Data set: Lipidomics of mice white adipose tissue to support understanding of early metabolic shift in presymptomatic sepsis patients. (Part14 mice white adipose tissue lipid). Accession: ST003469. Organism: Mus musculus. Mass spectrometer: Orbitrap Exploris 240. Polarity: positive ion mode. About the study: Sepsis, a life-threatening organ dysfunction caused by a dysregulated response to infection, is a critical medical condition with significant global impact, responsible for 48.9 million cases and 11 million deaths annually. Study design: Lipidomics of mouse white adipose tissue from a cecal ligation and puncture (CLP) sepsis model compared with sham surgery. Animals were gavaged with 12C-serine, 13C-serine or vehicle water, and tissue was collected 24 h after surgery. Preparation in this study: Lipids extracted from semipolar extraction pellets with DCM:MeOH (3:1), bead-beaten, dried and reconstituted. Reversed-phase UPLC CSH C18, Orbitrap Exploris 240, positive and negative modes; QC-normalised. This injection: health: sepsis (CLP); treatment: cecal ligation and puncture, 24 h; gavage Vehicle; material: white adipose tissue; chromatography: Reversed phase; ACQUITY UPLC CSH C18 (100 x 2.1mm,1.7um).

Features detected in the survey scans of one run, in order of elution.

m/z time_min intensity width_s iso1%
822.147 4.40 8.7e5 5 70
727.143 4.41 4.8e5 7 61
783.110 4.42 7.6e5 7 63
804.227 4.42 7.2e5 6 74
790.212 4.43 2.1e6 7 70
496.472 4.44 4.5e5 5 36
667.177 4.45 9.7e5 6 58
730.245 4.45 8.8e5 5 58
780.191 4.45 5.3e5 11 58
422.399 4.48 1.7e6 5 28
580.228 4.48 7.6e5 5 43
371.101 4.49 3.7e6 5 30
445.120 4.49 1.4e6 5 42
972.164 4.50 4.5e5 5 80
423.326 4.51 3.9e6 6 -
365.320 4.51 2.9e6 4 29
205.122 4.51 7.9e5 6 16
446.316 4.52 2.7e6 5 33
462.289 4.52 1.0e6 5 29
801.552 4.53 3.8e6 5 53
822.482 4.54 2.3e6 4 59
829.584 4.54 1.4e6 4 58
843.601 4.54 4.9e5 5 54
823.604 4.55 4.8e5 5 47
751.619 4.56 3.3e6 5 49
376.313 4.56 3.0e6 5 41
595.137 4.59 3.7e6 5 59
640.195 4.59 1.9e6 5 66
299.062 4.59 6.9e5 5 18
654.210 4.59 4.8e5 5 56
202.078 4.60 1.1e6 7 14
297.082 4.60 6.4e5 6 32
355.070 4.60 4.4e5 6 -
554.442 4.61 4.0e6 5 36
798.161 4.77 7.6e6 6 -
445.120 4.77 4.0e6 6 45
503.107 4.77 1.7e6 4 -
357.067 4.77 1.1e6 6 -
281.052 4.77 9.8e5 2 -
797.161 4.78 9.2e6 6 -
799.160 4.78 6.5e6 6 54
371.101 4.78 5.7e6 5 31
203.086 4.78 5.0e6 5 -
777.159 4.78 4.3e6 5 -
781.187 4.78 3.9e6 5 62
299.062 4.78 3.4e6 5 -
359.028 4.78 2.4e6 4 -
803.244 4.78 2.4e6 5 -
225.043 4.78 2.1e6 4 -
817.259 4.78 1.9e6 5 -
389.112 4.78 1.7e6 6 -
297.082 4.78 1.3e6 5 -
519.139 4.78 1.3e6 6 -
227.450 4.78 1.3e6 5 -
268.978 4.78 1.2e6 5 -
778.136 4.79 3.9e6 5 43
790.247 4.79 2.6e6 5 -
285.009 4.79 1.3e6 6 -
777.377 4.79 9.2e5 5 -
227.022 4.79 7.2e5 5 -
355.070 4.81 5.5e6 5 26
777.138 4.81 4.5e6 6 -
791.248 4.81 2.1e6 5 80
223.063 4.81 1.9e6 5 -
429.088 4.82 2.2e6 5 -
726.530 4.85 4.9e6 5 49
670.468 4.85 4.6e6 5 42
698.498 4.85 7.4e5 3 51
552.197 4.88 3.8e6 5 -
751.620 4.88 2.4e6 5 55
376.313 4.88 1.4e6 5 49
554.197 4.89 1.2e6 5 39
790.211 4.96 1.9e6 5 70
745.154 4.96 1.1e6 5 65
783.110 4.96 7.3e5 5 71
804.226 4.97 4.4e5 4 66
645.476 4.98 1.3e6 6 70
430.653 4.98 5.5e5 6 83
836.199 4.99 1.2e6 6 -
837.200 4.99 1.0e6 5 -
838.198 4.99 8.9e5 5 52
519.139 5.04 9.3e5 5 46
503.108 5.04 4.7e5 5 44
568.457 5.05 5.6e6 5 35
878.570 5.08 1.4e6 6 53
675.544 5.21 3.2e6 9 44
778.538 5.23 5.2e6 5 51
883.533 5.23 2.0e6 5 55
623.504 5.23 1.4e6 5 43
754.538 5.23 1.1e6 5 52
788.544 5.23 9.6e5 4 38
905.515 5.23 7.0e5 5 49
926.249 5.23 4.6e5 5 85
367.336 5.25 3.8e6 6 27
383.331 5.25 1.3e6 5 32
804.554 5.26 1.5e6 7 49
678.507 5.26 1.2e6 5 45
780.553 5.29 2.7e6 7 47
686.182 5.29 2.2e6 5 62
669.155 5.29 8.3e5 5 62
